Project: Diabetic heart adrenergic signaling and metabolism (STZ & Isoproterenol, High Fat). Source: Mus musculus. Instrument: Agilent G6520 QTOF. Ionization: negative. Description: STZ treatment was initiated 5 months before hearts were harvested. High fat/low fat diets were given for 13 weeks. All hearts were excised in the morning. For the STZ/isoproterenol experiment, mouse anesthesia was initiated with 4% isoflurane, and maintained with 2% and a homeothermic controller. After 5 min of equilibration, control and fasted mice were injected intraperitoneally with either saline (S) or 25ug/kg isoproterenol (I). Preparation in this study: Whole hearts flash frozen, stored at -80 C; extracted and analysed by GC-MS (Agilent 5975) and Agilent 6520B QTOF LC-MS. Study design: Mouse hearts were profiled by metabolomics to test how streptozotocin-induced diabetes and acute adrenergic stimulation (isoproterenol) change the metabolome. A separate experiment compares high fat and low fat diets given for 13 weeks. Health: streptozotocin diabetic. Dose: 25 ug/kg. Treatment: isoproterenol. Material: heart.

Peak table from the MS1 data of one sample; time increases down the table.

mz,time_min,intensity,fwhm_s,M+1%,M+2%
672.527,0.14,1.2e3,4,-,-
285.087,0.29,1.2e3,9,-,-
817.597,0.29,1.1e3,10,-,-
653.461,0.37,9.2e2,9,-,-
676.452,0.44,1.6e3,10,-,-
233.032,0.45,8.5e2,16,-,-
874.492,0.52,1.0e3,17,-,-
683.553,0.52,8.8e2,37,-,-
271.087,0.54,1.1e3,6,-,-
653.454,0.55,1.1e3,11,-,-
818.596,0.55,8.8e2,23,-,-
817.580,0.57,1.3e3,35,-,-
684.570,0.59,1.1e3,77,51,-
1121.979,0.60,8.5e2,87,-,-
465.107,0.62,1.2e3,23,-,-
232.988,0.72,9.7e2,34,-,-
794.543,0.82,1.5e3,22,-,-
282.237,0.84,1.1e3,30,-,-
285.083,0.89,1.2e3,33,-,-
795.563,0.90,8.9e2,49,-,-
678.570,0.92,1.1e3,37,-,-
818.602,0.92,1.0e3,28,-,-
653.461,0.95,1.2e3,34,-,-
271.085,0.97,8.4e2,21,-,-
635.182,1.00,1.6e3,87,-,-
310.211,1.00,1.0e3,36,-,-
746.487,1.02,8.9e2,62,-,-
232.989,1.02,8.7e2,15,-,-
700.498,1.07,1.1e3,28,-,-
289.044,1.08,1.4e3,54,-,-
120.030,1.08,8.8e2,71,-,-
820.586,1.10,9.2e2,45,-,-
629.512,1.12,2.3e3,46,-,-
465.113,1.13,1.2e3,18,-,-
198.942,1.13,9.2e2,12,-,-
600.209,1.15,1.3e3,65,-,-
683.556,1.15,9.8e2,42,-,-
146.020,1.17,8.3e2,19,-,-
672.514,1.20,1.4e3,69,-,-
698.504,1.20,9.6e2,35,-,-
600.213,1.27,1.2e3,8,-,-
637.182,1.27,9.4e2,53,-,-
644.569,1.30,1.0e3,33,-,-
233.029,1.35,9.1e2,23,-,-
673.509,1.37,8.3e2,28,-,-
282.237,1.43,1.5e3,40,-,-
678.571,1.47,1.4e3,19,-,-
479.156,1.47,9.5e2,16,-,-
794.534,1.48,1.4e3,10,-,-
817.591,1.48,1.4e3,17,-,-
465.114,1.48,1.2e3,8,-,-
271.086,1.48,1.1e3,33,-,-
407.137,1.50,9.7e2,30,-,-
636.185,1.50,8.9e2,81,-,-
305.233,1.52,1.6e3,44,-,-
600.208,1.52,1.3e3,19,56,-
465.106,1.52,1.3e3,24,-,-
701.468,1.53,3.9e3,50,50,45
650.545,1.53,2.0e3,19,43,-
285.084,1.53,1.8e3,41,-,-
644.570,1.53,1.1e3,23,53,-
725.509,1.55,2.1e3,25,54,-
282.235,1.55,1.9e3,12,-,-
679.474,1.55,1.6e3,37,-,-
678.457,1.55,1.2e3,73,-,-
700.496,1.55,9.5e2,14,-,-
391.270,1.55,9.3e2,47,-,-
327.216,1.57,4.6e3,63,29,-
774.512,1.57,2.9e3,25,55,-
629.507,1.60,2.8e3,36,-,-
204.901,1.62,1.4e3,13,-,-
874.492,1.62,1.2e3,73,-,-
684.563,1.62,1.2e3,6,-,-
232.988,1.62,1.0e3,18,-,-
275.091,1.62,9.8e2,24,-,-
519.088,1.62,8.9e2,44,-,-
122.959,1.63,3.7e3,16,-,-
195.798,1.63,1.4e3,6,-,-
502.238,1.65,9.8e2,7,-,-
489.245,1.65,9.1e2,9,-,-
431.155,1.65,9.1e2,5,-,-
247.028,1.66,4.4e3,9,12,38
345.073,1.66,4.4e3,8,19,42
339.018,1.66,1.9e3,8,26,35
331.087,1.66,1.1e3,9,-,-
194.895,1.66,1.0e3,9,-,-
361.176,1.66,9.7e2,7,-,-
472.226,1.66,9.5e2,7,-,-
316.048,1.66,8.7e2,8,-,-
232.912,1.68,3.2e3,9,-,-
274.037,1.68,3.0e3,9,-,-
388.115,1.68,1.9e3,7,-,-
116.957,1.68,1.5e3,7,-,-
470.232,1.68,1.1e3,11,-,-
180.915,1.68,1.0e3,14,-,-
138.932,1.68,1.0e3,17,-,-
329.076,1.68,1.0e3,9,-,-
317.082,1.68,8.7e2,11,-,-
423.083,1.68,8.5e2,7,-,-
389.106,1.70,1.2e3,8,-,-
